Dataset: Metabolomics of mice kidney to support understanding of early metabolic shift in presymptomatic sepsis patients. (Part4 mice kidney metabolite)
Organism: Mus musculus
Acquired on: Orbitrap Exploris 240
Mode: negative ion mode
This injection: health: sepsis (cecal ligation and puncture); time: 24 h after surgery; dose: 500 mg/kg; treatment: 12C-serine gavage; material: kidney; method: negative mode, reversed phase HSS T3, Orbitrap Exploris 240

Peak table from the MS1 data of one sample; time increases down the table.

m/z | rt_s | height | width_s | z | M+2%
331.249 | 481 | 2.6e5 | 3 | - | -
473.996 | 482 | 1.2e5 | 7 | - | -
429.988 | 483 | 2.0e5 | 2 | - | -
194.082 | 483 | 8.9e4 | 3 | - | -
373.953 | 483 | 7.2e4 | 4 | - | -
243.160 | 483 | 1.6e5 | 3 | - | -
219.952 | 485 | 1.5e5 | 12 | - | -
488.828 | 485 | 1.4e5 | 61 | - | -
222.950 | 485 | 1.4e5 | 16 | - | -
106.944 | 485 | 1.1e5 | 6 | - | -
237.930 | 485 | 8.5e4 | 3 | - | -
601.323 | 485 | 9.4e4 | 3 | - | -
119.908 | 486 | 4.0e5 | 22 | - | -
270.208 | 486 | 6.5e4 | 3 | - | -
142.914 | 487 | 4.9e5 | 59 | - | -
115.921 | 487 | 3.7e5 | 45 | - | -
157.900 | 487 | 3.5e5 | 58 | - | -
200.859 | 487 | 3.3e5 | 4 | - | -
99.926 | 487 | 3.0e5 | 61 | - | -
390.044 | 487 | 2.4e5 | 3 | - | -
212.911 | 487 | 2.2e5 | 55 | - | -
380.015 | 487 | 2.1e5 | 3 | - | -
334.010 | 487 | 1.2e5 | 3 | - | -
344.038 | 487 | 1.1e5 | 3 | - | -
259.872 | 487 | 8.4e4 | 41 | - | -
362.049 | 487 | 7.7e4 | 3 | - | -
199.851 | 487 | 7.5e4 | 18 | - | -
227.165 | 487 | 1.2e5 | 3 | - | -
656.715 | 487 | 9.1e4 | 35 | - | -
394.085 | 487 | 7.7e4 | 3 | - | -
336.025 | 487 | 7.4e4 | 4 | - | -
411.306 | 488 | 1.8e5 | 3 | - | -
457.311 | 488 | 1.1e5 | 3 | - | -
346.054 | 488 | 1.0e5 | 4 | - | -
340.854 | 488 | 9.2e4 | 71 | - | -
620.764 | 488 | 7.7e4 | 30 | - | -
533.774 | 489 | 7.4e4 | 63 | - | -
172.868 | 489 | 7.6e4 | 59 | - | -
474.834 | 490 | 1.2e5 | 78 | - | -
337.862 | 490 | 6.9e4 | 35 | - | -
540.821 | 491 | 1.4e5 | 84 | - | -
194.082 | 494 | 3.2e5 | 3 | - | -
472.834 | 494 | 3.1e5 | 83 | - | -
326.830 | 494 | 1.6e5 | 70 | - | -
170.871 | 494 | 1.1e5 | 62 | - | -
484.789 | 494 | 7.4e4 | 49 | - | -
207.919 | 495 | 1.1e5 | 66 | - | -
534.804 | 495 | 9.1e4 | 49 | - | -
126.881 | 495 | 8.2e4 | 43 | - | -
119.908 | 496 | 3.9e5 | 10 | - | -
186.904 | 496 | 2.6e5 | 59 | - | -
163.897 | 496 | 2.1e5 | 61 | - | -
470.979 | 496 | 2.1e5 | 3 | - | -
241.914 | 496 | 1.6e5 | 57 | - | -
525.989 | 496 | 1.6e5 | 3 | - | -
312.836 | 496 | 1.5e5 | 6 | - | -
437.943 | 496 | 9.4e4 | 3 | - | -
225.799 | 496 | 9.1e4 | 36 | - | -
222.841 | 496 | 8.3e4 | 6 | - | -
226.966 | 496 | 7.8e4 | 83 | - | -
176.875 | 496 | 7.3e4 | 31 | - | -
445.977 | 496 | 7.1e4 | 3 | - | -
215.934 | 496 | 6.6e4 | 11 | - | -
456.006 | 497 | 1.5e5 | 3 | - | -
260.916 | 497 | 6.9e4 | 41 | - | -
482.790 | 498 | 7.0e4 | 57 | - | -
279.905 | 498 | 2.3e5 | 52 | - | -
326.903 | 499 | 3.4e5 | 82 | - | -
258.916 | 499 | 3.0e5 | 75 | - | -
243.890 | 499 | 1.5e5 | 61 | - | -
229.874 | 499 | 7.6e4 | 60 | - | -
245.887 | 499 | 6.4e4 | 56 | - | -
192.929 | 500 | 1.6e5 | 80 | - | -
792.690 | 500 | 8.3e4 | 42 | - | -
439.888 | 500 | 7.7e4 | 71 | - | -
178.978 | 500 | 1.2e5 | 64 | - | -
521.774 | 500 | 1.0e5 | 65 | - | -
248.887 | 500 | 7.7e4 | 50 | - | -
239.903 | 500 | 7.2e4 | 65 | - | -
203.886 | 502 | 2.3e5 | 57 | - | -
334.864 | 502 | 7.9e4 | 66 | - | -
180.906 | 502 | 7.8e4 | 47 | - | -
213.915 | 502 | 4.9e5 | 52 | - | -
252.916 | 502 | 3.6e5 | 12 | - | -
248.904 | 502 | 3.2e5 | 57 | - | -
169.925 | 502 | 2.7e5 | 54 | - | -
158.908 | 502 | 2.7e5 | 47 | - | -
143.935 | 502 | 2.6e5 | 37 | - | -
233.930 | 502 | 2.5e5 | 51 | - | -
123.902 | 502 | 2.2e5 | 51 | - | -
133.907 | 502 | 2.0e5 | 50 | - | -
132.923 | 502 | 1.6e5 | 3 | - | -
91.912 | 502 | 1.6e5 | 56 | - | -
131.952 | 502 | 1.6e5 | 31 | - | -
219.952 | 502 | 1.4e5 | 18 | - | -
122.894 | 502 | 1.4e5 | 49 | - | -
223.902 | 502 | 1.1e5 | 30 | - | -
88.933 | 502 | 1.1e5 | 11 | - | -
228.908 | 502 | 1.0e5 | 14 | - | -
146.931 | 502 | 8.8e4 | 34 | - | -
189.932 | 502 | 8.4e4 | 74 | - | -
158.939 | 502 | 8.0e4 | 31 | - | -
207.931 | 502 | 7.9e4 | 7 | - | -
175.962 | 502 | 7.2e4 | 14 | - | -
163.978 | 502 | 6.7e4 | 43 | - | -
500.784 | 502 | 6.5e4 | 7 | - | -
453.786 | 502 | 6.4e4 | 24 | - | -
234.924 | 503 | 5.1e5 | 57 | - | -
209.923 | 503 | 6.9e4 | 53 | - | -
253.919 | 504 | 1.3e5 | 66 | - | -
335.862 | 504 | 9.4e4 | 66 | - | -
304.909 | 504 | 7.5e4 | 13 | - | -
180.900 | 504 | 3.1e5 | 72 | - | -
343.260 | 504 | 2.5e5 | 3 | 1 | -
378.918 | 504 | 1.2e5 | 67 | - | -
328.213 | 506 | 2.0e5 | 3 | - | -
286.051 | 506 | 1.9e5 | 3 | - | -
396.891 | 506 | 1.1e5 | 75 | - | -
371.901 | 506 | 1.0e5 | 67 | - | -
281.902 | 506 | 7.6e4 | 45 | - | -
193.857 | 507 | 6.8e4 | 42 | - | -
328.828 | 507 | 6.4e4 | 66 | - | -
159.897 | 508 | 1.3e5 | 55 | - | -
299.234 | 508 | 7.7e4 | 3 | - | -
239.067 | 509 | 3.5e5 | 4 | - | -
228.846 | 509 | 2.0e5 | 44 | - | -
602.792 | 509 | 6.6e4 | 62 | - | -
238.875 | 510 | 3.2e5 | 50 | - | -
192.993 | 510 | 2.8e5 | 57 | - | -
209.834 | 510 | 1.2e5 | 47 | - | -
387.286 | 510 | 1.0e5 | 2 | - | -
126.881 | 510 | 8.2e4 | 26 | - | -
119.908 | 510 | 4.1e5 | 18 | - | -
201.889 | 510 | 3.8e5 | 57 | - | -
207.837 | 510 | 3.2e5 | 51 | - | -
333.135 | 510 | 2.1e5 | 3 | - | -
230.843 | 510 | 1.3e5 | 40 | - | -
350.125 | 510 | 1.3e5 | 3 | - | -
401.123 | 510 | 1.0e5 | 3 | - | -
184.856 | 510 | 7.8e4 | 53 | - | -
129.867 | 511 | 1.6e5 | 51 | - | -
216.864 | 511 | 9.9e4 | 47 | - | -
517.968 | 511 | 8.1e4 | 3 | - | -
165.894 | 511 | 7.1e4 | 59 | - | -
227.796 | 511 | 6.9e4 | 18 | - | -
180.973 | 512 | 3.5e5 | 72 | - | -
149.887 | 512 | 7.9e4 | 13 | - | -
183.848 | 512 | 1.0e5 | 50 | - | -
185.845 | 512 | 7.6e4 | 39 | - | -
443.083 | 512 | 6.4e4 | 5 | - | -
365.140 | 513 | 1.5e5 | 8 | 1 | -
226.900 | 513 | 8.6e4 | 40 | - | -
161.850 | 514 | 1.4e5 | 48 | - | -
240.872 | 514 | 1.2e5 | 48 | - | -
476.776 | 514 | 1.0e5 | 71 | - | -
205.840 | 516 | 3.6e5 | 47 | - | -
201.867 | 516 | 1.1e5 | 41 | - | -
235.827 | 516 | 8.0e4 | 33 | - | -
143.914 | 516 | 7.6e4 | 44 | - | -
229.862 | 516 | 7.4e4 | 48 | - | -
86.947 | 516 | 7.2e4 | 32 | - | -
197.924 | 516 | 6.6e4 | 34 | - | -
289.934 | 516 | 3.7e5 | 51 | - | -
226.892 | 516 | 1.7e5 | 49 | - | -
219.863 | 516 | 1.5e5 | 51 | - | -
223.901 | 516 | 1.3e5 | 16 | - | -
114.918 | 516 | 1.1e5 | 51 | - | -
247.902 | 516 | 7.9e4 | 48 | - | -
592.836 | 516 | 7.4e4 | 64 | - | -
498.785 | 516 | 7.2e4 | 7 | - | -
163.847 | 517 | 1.3e5 | 51 | - | -
233.155 | 517 | 6.7e4 | 3 | - | -
197.890 | 517 | 7.2e4 | 20 | - | -
123.878 | 518 | 8.8e4 | 56 | - | -
352.853 | 519 | 4.2e5 | 9 | - | -
238.937 | 519 | 2.6e5 | 11 | - | -
420.841 | 519 | 2.4e5 | 55 | - | -
303.913 | 519 | 2.3e5 | 47 | - | -
214.867 | 519 | 1.5e5 | 48 | - | -
338.874 | 519 | 1.2e5 | 5 | - | -
242.887 | 519 | 1.1e5 | 32 | - | -
132.923 | 519 | 1.0e5 | 3 | - | -
525.808 | 519 | 7.1e4 | 45 | - | -
293.885 | 519 | 1.1e5 | 49 | - | -
224.895 | 520 | 4.4e5 | 56 | - | -
397.138 | 521 | 8.7e4 | 54 | - | -
191.860 | 521 | 6.7e4 | 46 | - | -
313.239 | 521 | 2.5e5 | 3 | - | -
242.944 | 521 | 2.0e5 | 73 | - | -
456.862 | 521 | 1.2e5 | 64 | - | -
388.874 | 521 | 1.1e5 | 62 | - | -
458.161 | 521 | 1.1e5 | 3 | - | -
310.931 | 521 | 1.0e5 | 70 | - | -
608.809 | 521 | 8.2e4 | 8 | - | -
448.132 | 521 | 7.0e4 | 3 | - | -
128.878 | 521 | 6.5e4 | 41 | - | -
394.890 | 522 | 3.7e5 | 83 | - | -
182.897 | 522 | 9.3e4 | 71 | - | -
349.836 | 522 | 7.3e4 | 7 | - | -
446.906 | 522 | 7.0e4 | 63 | - | -
